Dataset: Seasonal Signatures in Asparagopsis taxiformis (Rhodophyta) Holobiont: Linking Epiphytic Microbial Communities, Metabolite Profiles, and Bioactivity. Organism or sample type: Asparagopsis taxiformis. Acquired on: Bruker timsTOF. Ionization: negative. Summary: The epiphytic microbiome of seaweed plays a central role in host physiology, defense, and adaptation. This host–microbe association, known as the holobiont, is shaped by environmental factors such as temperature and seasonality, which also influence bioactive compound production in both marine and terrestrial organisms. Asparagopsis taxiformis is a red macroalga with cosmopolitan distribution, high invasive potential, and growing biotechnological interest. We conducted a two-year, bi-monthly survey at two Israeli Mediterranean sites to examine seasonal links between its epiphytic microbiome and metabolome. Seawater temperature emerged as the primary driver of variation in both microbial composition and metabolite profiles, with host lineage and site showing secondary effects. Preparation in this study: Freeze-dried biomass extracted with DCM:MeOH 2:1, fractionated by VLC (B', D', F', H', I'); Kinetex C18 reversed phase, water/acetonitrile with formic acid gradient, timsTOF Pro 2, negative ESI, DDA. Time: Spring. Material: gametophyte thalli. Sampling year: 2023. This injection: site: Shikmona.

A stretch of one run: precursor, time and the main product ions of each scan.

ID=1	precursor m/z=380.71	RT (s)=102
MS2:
pk 126.91 100; pk 380.71 13
//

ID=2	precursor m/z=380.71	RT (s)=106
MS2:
pk 126.90 100; pk 380.71 18
//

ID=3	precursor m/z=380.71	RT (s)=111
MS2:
pk 126.90 100; pk 380.72 8
//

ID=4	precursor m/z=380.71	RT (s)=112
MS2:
pk 126.91 100; pk 380.71 10
//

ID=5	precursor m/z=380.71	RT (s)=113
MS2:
pk 126.90 100; pk 380.71 13
//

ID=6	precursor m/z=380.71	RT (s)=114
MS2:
pk 126.91 100; pk 380.71 13
//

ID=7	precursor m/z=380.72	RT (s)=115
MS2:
pk 126.90 100; pk 380.71 19
//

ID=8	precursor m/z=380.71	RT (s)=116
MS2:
pk 126.90 100; pk 380.71 18; pk 253.81 3
//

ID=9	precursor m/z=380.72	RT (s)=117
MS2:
pk 126.91 100; pk 380.71 11
//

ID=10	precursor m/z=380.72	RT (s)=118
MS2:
pk 126.91 100; pk 380.71 14
//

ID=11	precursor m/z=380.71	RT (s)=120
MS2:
pk 126.90 100; pk 380.71 10
//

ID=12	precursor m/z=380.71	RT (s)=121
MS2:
pk 126.90 100; pk 380.72 13
//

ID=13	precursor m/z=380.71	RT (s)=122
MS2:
pk 126.90 100; pk 380.71 12
//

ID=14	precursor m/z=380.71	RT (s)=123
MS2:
pk 126.90 100; pk 380.71 14
//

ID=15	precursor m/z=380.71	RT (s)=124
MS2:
pk 126.90 100; pk 380.71 17
//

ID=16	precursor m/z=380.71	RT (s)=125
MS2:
pk 126.90 100; pk 380.71 17
//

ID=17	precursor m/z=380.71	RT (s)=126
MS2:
pk 126.90 100; pk 380.71 10
//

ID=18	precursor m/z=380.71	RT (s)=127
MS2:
pk 126.91 100; pk 380.71 10
//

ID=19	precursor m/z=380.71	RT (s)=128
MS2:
pk 126.91 100; pk 380.71 14
//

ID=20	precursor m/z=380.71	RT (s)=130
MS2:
pk 126.90 100; pk 380.71 17
//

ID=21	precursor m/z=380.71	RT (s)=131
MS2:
pk 126.90 100; pk 380.71 11
//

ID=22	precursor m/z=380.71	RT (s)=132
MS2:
pk 126.90 100; pk 380.71 14
//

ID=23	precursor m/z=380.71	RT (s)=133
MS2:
pk 126.90 100; pk 380.72 12
//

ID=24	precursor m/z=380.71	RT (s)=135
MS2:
pk 126.91 100; pk 380.71 10
//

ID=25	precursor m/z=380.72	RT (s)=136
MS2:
pk 126.91 100; pk 380.71 15
//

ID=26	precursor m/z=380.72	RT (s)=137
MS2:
pk 126.90 100; pk 380.71 14
//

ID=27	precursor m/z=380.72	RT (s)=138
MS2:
pk 126.91 100; pk 380.72 13
//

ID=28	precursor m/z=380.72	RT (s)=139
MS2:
pk 126.90 100; pk 380.71 13
//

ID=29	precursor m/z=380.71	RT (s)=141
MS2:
pk 126.91 100; pk 380.71 14
//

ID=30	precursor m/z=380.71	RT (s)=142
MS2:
pk 126.91 100; pk 380.71 13
//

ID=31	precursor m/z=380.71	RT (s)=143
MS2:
pk 126.90 100; pk 380.71 13
//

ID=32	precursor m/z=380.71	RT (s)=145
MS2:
pk 126.90 100; pk 380.71 13
//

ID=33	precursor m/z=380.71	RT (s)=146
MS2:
pk 126.90 100; pk 380.71 17
//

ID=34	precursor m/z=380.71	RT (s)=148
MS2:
pk 126.91 100; pk 380.71 9
//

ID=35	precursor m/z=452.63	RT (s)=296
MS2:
pk 228.83 100; pk 230.83 57; pk 292.79 31; pk 250.75 30; pk 226.83 29
pk 190.90 27; pk 150.05 26; pk 210.08 23; pk 227.84 23; pk 126.90 21
pk 290.80 20; pk 136.04 19
//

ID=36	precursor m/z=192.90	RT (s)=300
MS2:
pk 132.93 100
//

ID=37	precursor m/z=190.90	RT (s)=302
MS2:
pk 126.91 100
//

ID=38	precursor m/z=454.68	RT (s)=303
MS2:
pk 190.90 100; pk 248.76 46; pk 250.75 44; pk 192.90 28; pk 162.90 19
pk 118.91 11; pk 126.91 10; pk 152.07 10; pk 210.08 9; pk 150.05 9
pk 164.90 7; pk 292.80 7; pk 230.83 7
//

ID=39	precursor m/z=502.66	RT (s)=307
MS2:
pk 238.88 100; pk 126.90 79; pk 250.75 71; pk 248.76 51; pk 166.90 19
pk 286.74 11
//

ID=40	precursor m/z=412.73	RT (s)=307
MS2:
pk 250.75 100; pk 252.75 26; pk 248.76 13; pk 146.95 8; pk 158.95 3
pk 148.95 3; pk 202.90 3; pk 157.84 2; pk 202.89 2
//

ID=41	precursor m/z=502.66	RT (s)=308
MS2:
pk 238.88 100; pk 126.91 49; pk 250.75 43; pk 248.75 30; pk 166.90 18
pk 286.74 8; pk 478.23 8; pk 131.22 5
//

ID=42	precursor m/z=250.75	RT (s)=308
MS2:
pk 126.91 100
//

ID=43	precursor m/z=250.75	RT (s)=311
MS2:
pk 188.94 100
//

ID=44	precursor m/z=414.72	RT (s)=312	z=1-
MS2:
pk 252.75 100; pk 250.75 51; pk 254.75 13; pk 158.95 4; pk 204.90 4
pk 248.75 2; pk 146.95 2; pk 240.75 2; pk 202.90 2
//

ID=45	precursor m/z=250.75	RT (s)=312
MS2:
pk 188.94 100
//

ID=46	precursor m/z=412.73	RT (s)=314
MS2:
pk 250.75 100; pk 252.75 23; pk 248.76 20; pk 158.95 5; pk 127.00 3
pk 202.90 3; pk 146.95 3; pk 160.94 2; pk 238.75 2
//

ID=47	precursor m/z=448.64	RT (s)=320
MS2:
pk 126.90 100
//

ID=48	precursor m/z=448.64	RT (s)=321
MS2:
pk 370.08 100
//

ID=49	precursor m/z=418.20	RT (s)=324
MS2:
pk 190.10 100; pk 418.19 83; pk 126.91 52; pk 252.75 44; pk 310.13 32
pk 254.75 30; pk 254.74 29; pk 163.09 28
//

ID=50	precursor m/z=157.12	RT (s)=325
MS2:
pk 116.95 100
//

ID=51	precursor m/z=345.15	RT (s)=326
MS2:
pk 271.11 100; pk 227.08 90; pk 313.12 65
//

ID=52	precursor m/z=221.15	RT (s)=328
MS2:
pk 221.16 100; pk 174.95 21
//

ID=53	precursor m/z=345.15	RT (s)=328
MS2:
pk 239.08 100; pk 227.08 48; pk 330.13 39; pk 271.11 36
//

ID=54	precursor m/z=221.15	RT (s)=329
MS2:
pk 221.16 100; pk 221.15 44
//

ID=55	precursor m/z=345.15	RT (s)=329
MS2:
pk 239.08 100; pk 298.09 44; pk 330.12 40; pk 257.09 39; pk 227.09 35
//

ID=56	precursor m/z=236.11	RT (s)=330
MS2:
pk 177.09 100
//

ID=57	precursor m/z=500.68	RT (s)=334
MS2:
pk 139.05 100; pk 128.01 83
//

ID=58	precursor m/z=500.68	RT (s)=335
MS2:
pk 126.91 100
//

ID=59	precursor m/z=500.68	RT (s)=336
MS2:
pk 126.90 100
//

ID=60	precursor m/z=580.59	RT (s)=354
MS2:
pk 246.92 100; pk 126.91 86; pk 250.75 54; pk 248.92 48; pk 254.85 38
pk 176.94 34
//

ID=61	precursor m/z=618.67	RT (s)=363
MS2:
pk 126.91 100; pk 286.79 82; pk 103.00 46
//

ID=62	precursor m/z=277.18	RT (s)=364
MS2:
pk 277.18 100; pk 126.90 62
//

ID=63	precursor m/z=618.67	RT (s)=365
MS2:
pk 126.91 100; pk 103.01 76; pk 286.80 46; pk 288.79 34; pk 184.09 17
pk 368.72 17; pk 240.75 16
//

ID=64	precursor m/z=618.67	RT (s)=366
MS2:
pk 103.00 100; pk 126.90 67; pk 286.79 64; pk 288.79 46; pk 470.58 37
pk 289.89 31; pk 258.84 27
//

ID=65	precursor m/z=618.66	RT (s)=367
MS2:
pk 286.79 100; pk 126.91 75; pk 288.79 46; pk 240.75 37
//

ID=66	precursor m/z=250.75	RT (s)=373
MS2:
pk 188.94 100; pk 162.96 86
//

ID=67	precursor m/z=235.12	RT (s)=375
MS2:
pk 177.09 100
//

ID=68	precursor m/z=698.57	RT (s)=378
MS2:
pk 250.75 100; pk 252.75 94; pk 126.90 73; pk 127.00 61; pk 146.95 55
pk 254.75 23; pk 430.80 21; pk 432.80 15; pk 248.76 14; pk 378.27 14
pk 254.85 14; pk 148.95 13; pk 382.76 10; pk 352.79 9
//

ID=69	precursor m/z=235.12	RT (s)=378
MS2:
pk 177.10 100; pk 235.13 71; pk 177.09 65
//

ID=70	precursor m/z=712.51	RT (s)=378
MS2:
pk 126.91 100; pk 534.65 37; pk 712.51 26; pk 710.51 24; pk 538.64 22
pk 330.83 13
//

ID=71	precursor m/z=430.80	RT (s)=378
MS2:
pk 397.15 100
//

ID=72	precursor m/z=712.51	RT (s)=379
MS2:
pk 126.91 100; pk 712.51 85; pk 184.82 50
//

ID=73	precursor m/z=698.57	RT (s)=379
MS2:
pk 250.75 100; pk 146.95 96; pk 252.75 84; pk 254.75 70; pk 126.91 65
pk 127.00 41; pk 148.95 39; pk 248.75 33; pk 254.85 33; pk 432.80 23
pk 430.80 23; pk 147.95 17; pk 380.76 16
//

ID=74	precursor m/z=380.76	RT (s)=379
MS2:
pk 126.91 100
//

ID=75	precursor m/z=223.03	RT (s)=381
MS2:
pk 182.92 100
//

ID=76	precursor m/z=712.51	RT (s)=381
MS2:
pk 126.91 100; pk 712.51 30; pk 538.64 11
//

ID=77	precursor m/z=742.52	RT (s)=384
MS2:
pk 126.91 100; pk 252.75 38; pk 742.53 32; pk 740.52 21; pk 742.51 21
pk 127.00 15
//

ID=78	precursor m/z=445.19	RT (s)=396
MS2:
pk 126.91 100; pk 426.12 100
//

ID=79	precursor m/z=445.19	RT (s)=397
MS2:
pk 184.07 100; pk 263.09 100
//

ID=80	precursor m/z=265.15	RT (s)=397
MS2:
pk 265.15 100; pk 238.93 36
//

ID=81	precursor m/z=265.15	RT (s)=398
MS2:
pk 265.15 100; pk 126.90 23
//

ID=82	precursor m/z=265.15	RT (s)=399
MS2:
pk 265.15 100
//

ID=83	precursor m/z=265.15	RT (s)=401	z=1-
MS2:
pk 265.15 100
//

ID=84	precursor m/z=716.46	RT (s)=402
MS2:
pk 126.90 100; pk 716.46 30; pk 473.50 11
//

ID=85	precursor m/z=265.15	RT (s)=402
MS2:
pk 265.15 100
//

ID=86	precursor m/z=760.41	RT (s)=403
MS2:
pk 126.90 100; pk 760.41 40; pk 265.15 19; pk 279.16 12; pk 216.83 11
//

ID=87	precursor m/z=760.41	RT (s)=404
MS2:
pk 126.91 100; pk 760.41 46; pk 600.58 22; pk 325.18 9
//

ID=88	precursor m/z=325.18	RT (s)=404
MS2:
pk 325.19 100; pk 223.19 10
//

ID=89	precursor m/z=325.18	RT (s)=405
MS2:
pk 325.19 100; pk 197.03 12; pk 325.15 8
//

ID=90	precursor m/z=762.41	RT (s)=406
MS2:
pk 126.90 100; pk 762.41 27; pk 638.72 19; pk 760.42 17; pk 602.58 11
//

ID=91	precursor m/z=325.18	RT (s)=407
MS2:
pk 325.18 100; pk 197.03 6
//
